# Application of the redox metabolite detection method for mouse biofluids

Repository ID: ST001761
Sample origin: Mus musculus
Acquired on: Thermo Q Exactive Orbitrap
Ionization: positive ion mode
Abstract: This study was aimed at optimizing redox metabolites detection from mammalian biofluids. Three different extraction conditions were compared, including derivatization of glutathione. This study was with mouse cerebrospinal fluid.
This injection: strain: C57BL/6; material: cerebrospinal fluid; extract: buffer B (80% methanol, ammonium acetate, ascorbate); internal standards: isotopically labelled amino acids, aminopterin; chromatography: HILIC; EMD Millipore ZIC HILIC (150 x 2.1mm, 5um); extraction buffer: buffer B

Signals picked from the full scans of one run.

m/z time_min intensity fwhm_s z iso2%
153.102 1.32 2.2e4 15 - -
120.089 1.32 1.9e4 8 - -
752.513 1.35 3.3e4 48 - -
185.092 1.35 2.6e4 24 - -
736.541 1.35 2.4e4 14 - -
196.126 1.35 2.3e4 15 - -
741.678 1.37 2.1e4 15 - -
769.708 1.37 2.0e4 14 - -
657.585 1.40 2.9e4 42 - -
135.080 1.40 2.8e4 14 - -
137.107 1.42 2.4e4 18 - -
136.076 1.42 2.3e4 14 - -
74.114 1.45 5.3e4 18 - -
139.018 1.45 3.2e4 75 - -
445.332 1.45 2.7e4 12 - -
126.055 1.45 2.6e4 9 - -
489.304 1.47 3.1e4 33 - -
224.185 1.47 2.5e4 35 - -
139.087 1.47 2.0e4 24 - -
471.104 1.47 1.9e4 14 - -
291.252 1.50 3.4e4 54 - -
314.147 1.50 2.9e4 29 - -
405.299 1.50 2.8e4 20 - -
279.180 1.50 2.7e4 42 - -
898.782 1.50 2.5e4 17 - -
153.139 1.50 2.3e4 14 - -
339.311 1.52 8.2e4 93 - -
164.067 1.52 3.2e4 72 - -
294.122 1.52 2.4e4 26 - -
170.118 1.52 2.0e4 17 - -
337.143 1.55 2.6e4 32 - -
217.107 1.55 2.4e4 44 - -
319.284 1.55 2.2e4 11 - -
153.127 1.55 2.1e4 20 - -
324.238 1.55 2.1e4 15 - -
144.066 1.57 1.9e4 14 - -
792.705 1.60 4.2e4 95 - -
205.137 1.60 2.8e4 17 - -
154.134 1.60 2.7e4 17 - -
417.377 1.60 2.5e4 38 - -
422.337 1.60 2.5e4 21 - -
713.646 1.60 2.0e4 8 - -
172.097 1.62 3.1e4 41 - -
148.060 1.62 2.7e4 32 - -
280.162 1.62 2.4e4 14 - -
356.221 1.62 2.3e4 15 - -
223.063 1.62 2.2e4 11 - -
685.615 1.65 3.4e4 21 - -
411.179 1.65 2.9e4 26 - -
450.369 1.65 2.9e4 9 - -
464.143 1.65 2.8e4 15 - -
122.060 1.67 2.6e4 15 - -
332.005 1.70 2.7e4 69 - -
142.086 1.70 2.6e4 41 - -
185.117 1.70 2.4e4 14 - -
220.177 1.70 2.2e4 15 - -
140.118 1.72 2.4e4 21 - -
540.447 1.72 2.1e4 18 - -
344.891 1.75 3.3e4 23 - -
188.129 1.75 3.3e4 45 - -
362.209 1.75 2.3e4 12 - -
275.258 1.75 2.2e4 20 - -
127.075 1.75 2.0e4 18 - -
126.055 1.75 1.9e4 12 - -
654.565 1.77 4.7e4 89 - -
614.482 1.77 3.7e4 96 - -
629.553 1.77 3.2e4 47 - -
473.343 1.77 2.5e4 18 - -
180.159 1.77 2.3e4 15 - -
127.112 1.80 2.6e4 15 - -
88.022 1.80 2.5e4 9 - -
96.081 1.80 2.3e4 11 - -
143.118 1.80 2.1e4 30 - -
371.101 1.82 7.6e4 12 - -
628.194 1.82 5.2e4 11 1 -
554.175 1.82 4.7e4 8 - -
702.211 1.82 4.3e4 8 - -
776.230 1.82 3.6e4 9 - -
850.248 1.82 3.2e4 8 - -
704.210 1.82 2.9e4 8 - -
369.351 1.82 2.7e4 21 - -
391.073 1.85 8.0e4 6 - -
447.135 1.85 4.7e4 8 - -
297.082 1.85 3.7e4 9 - -
200.201 1.85 3.5e4 21 - -
658.508 1.85 2.7e4 36 - -
736.542 1.85 2.6e4 14 - -
431.384 1.87 8.7e4 273 - -
223.063 1.87 5.8e4 18 - -
685.202 1.87 5.2e4 21 - -
76.103 1.87 2.4e4 15 - -
203.143 1.90 2.7e4 15 - -
306.300 1.92 3.4e4 53 - -
240.142 1.92 2.4e4 26 - -
629.553 1.95 3.5e4 11 - -
74.080 1.95 3.3e4 11 - -
143.154 1.95 2.6e4 18 - -
769.708 1.95 2.6e4 23 - -
185.092 1.95 2.4e4 17 - -
287.148 1.97 8.3e4 11 - -
